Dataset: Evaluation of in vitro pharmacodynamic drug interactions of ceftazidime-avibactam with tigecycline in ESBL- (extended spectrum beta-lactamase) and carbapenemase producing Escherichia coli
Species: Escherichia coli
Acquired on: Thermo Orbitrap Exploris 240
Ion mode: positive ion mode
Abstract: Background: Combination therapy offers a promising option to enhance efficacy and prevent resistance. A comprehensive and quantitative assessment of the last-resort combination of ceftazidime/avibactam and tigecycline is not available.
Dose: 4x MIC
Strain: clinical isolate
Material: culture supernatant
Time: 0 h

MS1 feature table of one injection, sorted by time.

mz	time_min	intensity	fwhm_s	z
532.2834	12.83	7.4e5	7	-
245.0767	12.89	1.4e6	6	1
118.0861	12.91	5.1e6	9	-
386.2145	12.91	1.6e6	7	1
86.0963	12.92	5.3e6	13	-
311.1235	12.92	2.0e6	6	1
156.0766	12.92	1.9e6	18	-
374.2145	12.92	1.2e6	6	-
416.7479	12.92	6.1e5	10	2
310.1871	12.94	3.8e6	5	1
278.1531	12.94	7.8e5	4	-
285.2032	12.96	1.5e6	5	-
221.0767	12.96	9.0e5	7	-
158.0922	12.97	6.4e6	3	1
74.0599	12.97	1.3e6	37	-
175.1484	12.97	9.5e5	4	-
364.1349	12.97	8.2e5	6	-
70.0650	13.00	5.0e6	77	-
523.3417	13.00	4.9e6	5	1
697.4526	13.00	2.3e6	5	1
157.1082	13.00	2.1e6	6	1
130.0973	13.00	2.0e6	7	-
197.1007	13.00	1.1e6	8	-
355.2504	13.00	1.0e6	6	-
60.0555	13.00	9.5e5	7	-
512.2935	13.00	6.9e5	6	1
371.2122	13.00	6.2e5	6	-
112.0868	13.00	6.0e5	10	-
180.1353	13.02	9.5e5	7	-
175.1135	13.03	4.1e6	7	-
399.2382	13.03	2.1e6	9	1
175.1120	13.03	1.7e6	7	-
175.0877	13.03	1.6e6	6	-
175.1281	13.03	8.1e5	9	-
175.1075	13.03	5.9e5	7	-
175.1515	13.05	1.0e6	6	-
175.1799	13.05	6.0e5	8	-
188.1756	13.08	3.6e6	6	1
227.1137	13.08	1.2e6	7	1
416.2250	13.09	7.4e5	12	-
120.0654	13.11	3.6e6	164	-
285.0844	13.11	1.6e6	8	-
72.0806	13.12	3.5e6	21	-
401.2141	13.12	1.0e6	6	1
429.2453	13.12	6.9e5	7	-
201.1107	13.12	6.5e5	6	2
416.1662	13.14	1.6e6	6	1
372.2240	13.16	6.0e5	8	1
244.1654	13.17	5.5e6	18	1
303.1120	13.17	2.8e6	7	1
311.1732	13.17	9.5e5	6	-
479.7240	13.17	7.2e5	9	2
569.7775	13.19	9.6e5	7	2
256.6449	13.19	7.5e5	7	-
569.7594	13.19	6.2e5	7	2
512.2822	13.20	1.2e6	7	1
373.2321	13.20	6.1e5	6	2
131.1290	13.22	6.9e6	5	-
272.1716	13.22	1.8e6	19	-
157.1083	13.23	1.5e6	5	-
501.3752	13.23	7.5e5	5	-
346.2082	13.25	2.3e6	8	1
213.0981	13.25	1.8e6	7	-
286.1507	13.25	8.7e5	5	-
136.1062	13.26	2.0e6	8	-
101.1072	13.26	1.4e6	9	-
228.4184	13.26	6.5e5	9	-
153.1327	13.28	7.1e6	9	-
269.1494	13.28	2.2e6	8	1
477.2704	13.28	6.3e5	6	-
147.1085	13.29	6.5e6	3	-
147.0883	13.29	2.1e6	7	-
147.1191	13.29	1.4e6	9	-
439.2183	13.31	4.0e6	6	1
317.1927	13.31	7.7e5	9	-
373.2079	13.31	6.9e5	6	-
147.1089	13.33	5.0e6	9	-
173.1283	13.33	1.9e6	13	-
358.2082	13.33	1.5e6	13	-
542.2926	13.33	1.4e6	9	1
147.1376	13.33	1.3e6	7	-
147.1210	13.33	1.0e6	8	-
131.0831	13.33	6.4e5	6	-
225.1266	13.34	4.1e6	13	-
277.1391	13.34	2.7e6	6	1
371.2320	13.34	1.1e6	12	-
467.2243	13.34	6.3e5	6	-
290.1456	13.36	5.5e6	6	1
147.1179	13.36	2.6e6	9	-
459.2670	13.36	7.5e5	6	-
333.2129	13.37	5.5e6	7	1
396.2366	13.37	1.1e6	8	2
375.2236	13.39	4.2e6	8	1
490.2504	13.39	3.7e6	6	1
695.3277	13.39	1.2e6	13	2
103.1229	13.39	6.9e5	9	-
86.0963	13.40	6.8e6	4	-
507.2775	13.40	3.3e6	9	2
557.3036	13.40	2.9e6	7	1
331.2086	13.40	1.5e6	7	1
